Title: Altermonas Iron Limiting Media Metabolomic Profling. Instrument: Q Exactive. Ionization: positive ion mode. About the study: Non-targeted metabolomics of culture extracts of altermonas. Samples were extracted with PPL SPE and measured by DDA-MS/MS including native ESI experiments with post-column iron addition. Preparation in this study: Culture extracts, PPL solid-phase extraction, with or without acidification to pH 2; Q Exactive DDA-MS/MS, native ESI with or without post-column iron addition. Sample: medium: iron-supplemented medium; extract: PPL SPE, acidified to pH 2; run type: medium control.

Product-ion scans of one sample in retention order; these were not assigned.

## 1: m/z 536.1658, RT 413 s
m/z (Th)   Height
=====================
91.0579    9
149.0449   15
167.0554   27
225.0428   5
239.0948   8
281.0508   12
283.0303   6
299.0616   100
344.9764   15
359.0283   9
415.0366   12
503.1074   4

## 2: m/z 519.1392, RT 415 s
m/z (Th)   Height
=====================
91.0579    15
149.0450   16
167.0555   33
225.0431   6
239.0949   8
281.0510   11
283.0304   10
299.0619   100
344.9767   20
359.0286   7
415.0369   10

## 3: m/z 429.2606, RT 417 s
m/z (Th)   Height
=====================
76.9706    7
86.0969    8
116.0705   11
146.0825   5
169.1205   6
173.0931   6
189.0149   9
253.8705   6
301.1407   16
307.8642   7
307.8921   11
359.0259   7
429.2605   100

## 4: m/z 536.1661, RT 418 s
m/z (Th)   Height
=====================
91.0579    6
149.0449   18
167.0555   25
223.0638   4
225.0429   5
239.0949   8
281.0509   13
283.0303   6
299.0617   100
344.9764   15
359.0284   9
415.0368   12
503.1080   5

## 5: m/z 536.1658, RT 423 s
m/z (Th)   Height
=====================
91.0579    10
149.0449   14
167.0555   26
225.0428   4
239.0949   8
281.0508   11
283.0303   6
299.0616   100
344.9763   15
359.0282   9
415.0365   13
503.1079   5

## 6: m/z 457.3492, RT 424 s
m/z (Th)   Height
=====================
165.0885   100
195.0990   46
241.1407   9

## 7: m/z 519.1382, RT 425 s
m/z (Th)   Height
=====================
91.0579    15
149.0449   17
167.0556   33
225.0434   8
239.0954   8
281.0501   12
283.0307   12
299.0618   100
344.9767   22
359.0287   6
415.0349   6

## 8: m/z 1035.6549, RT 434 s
m/z (Th)   Height
=====================
365.2666   8
403.2816   6
463.3047   17
523.2502   7
523.3251   100
535.2491   5
535.3248   85
813.8995   4

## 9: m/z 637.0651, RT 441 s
m/z (Th)   Height
=====================
109.1200   13
426.9308   16
517.3899   19
637.0663   100

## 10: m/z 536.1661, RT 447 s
m/z (Th)   Height
=====================
91.0580    10
149.0450   15
167.0556   25
225.0433   4
239.0946   6
281.0510   10
283.0304   6
299.0618   100
344.9770   14
359.0298   7
415.0366   14

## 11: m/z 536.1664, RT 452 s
m/z (Th)   Height
=====================
91.0580    10
149.0449   12
167.0557   29
223.0631   5
239.0946   7
281.0512   13
283.0291   5
299.0620   100
344.9764   15
359.0277   8
415.0362   13

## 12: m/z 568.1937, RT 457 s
m/z (Th)   Height
=====================
76.9794    6
91.0581    36
149.0453   6
167.0554   23
178.0850   6
223.0641   28
225.0432   20
237.0792   70
239.0937   6
281.0523   10
285.0100   36
299.0616   100
307.8994   6
307.9279   7
307.9559   7
344.9761   11
355.0700   58
359.0275   12
371.1004   16
373.0818   8
415.0370   7
552.9102   4

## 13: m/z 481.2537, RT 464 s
m/z (Th)   Height
=====================
76.9810    6
301.1418   10
307.9050   6
307.9336   6
413.2659   100

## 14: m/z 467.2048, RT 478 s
m/z (Th)   Height
=====================
76.9812    7
76.9848    5
106.9038   4
198.9653   36
227.8550   5
242.9547   16
290.2864   4
307.8905   6
307.9205   8
307.9497   9
311.0900   23
355.0795   36
467.2046   100

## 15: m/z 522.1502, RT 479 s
m/z (Th)   Height
=====================
91.0580    9
149.0448   13
167.0554   23
239.0947   8
281.0519   12
283.0297   6
299.0618   100
344.9772   13
359.0297   8
415.0368   11
503.1067   4

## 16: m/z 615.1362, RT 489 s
m/z (Th)   Height
=====================
76.9846    4
91.0580    12
239.0965   3
241.0926   6
286.0103   3
287.0075   8
288.0070   4
289.0052   4
300.0612   3
302.0599   3
307.9199   3
307.9498   4
307.9781   4
343.1331   8
356.0714   3
357.0685   7
358.0674   12
359.0655   8
360.0691   6
411.1196   5
421.0021   2
615.1397   100

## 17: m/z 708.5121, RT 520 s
m/z (Th)   Height
=====================
76.9886    5
76.9925    6
92.0309    4
124.1684   4
138.9263   5
226.9518   5
301.1273   6
307.9357   7
307.9658   9
307.9943   9
327.0773   13
383.1406   30
402.9257   5
439.2033   56
495.2664   100
530.5333   5
551.3295   51
607.3927   58
663.4521   42

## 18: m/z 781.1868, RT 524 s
m/z (Th)   Height
=====================
76.9893    5
76.9935    9
76.9972    6
134.8658   5
307.8969   5
307.9386   7
307.9702   11
307.9992   10
724.3397   6
781.1896   100

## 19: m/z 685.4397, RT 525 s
m/z (Th)   Height
=====================
76.9843    6
76.9881    9
307.9170   10
307.9483   12
307.9774   12
634.2655   8
685.4368   100

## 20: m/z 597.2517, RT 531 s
m/z (Th)   Height
=====================
86.0593    5
255.9785   11
263.9837   5
273.9891   6
309.1138   5
337.1478   5
339.1618   6
365.1798   5
395.1885   5
462.1609   4
516.1719   14
518.1880   40
520.2033   100
538.2134   76
556.2242   90
574.2346   82
579.2415   6
597.2493   16
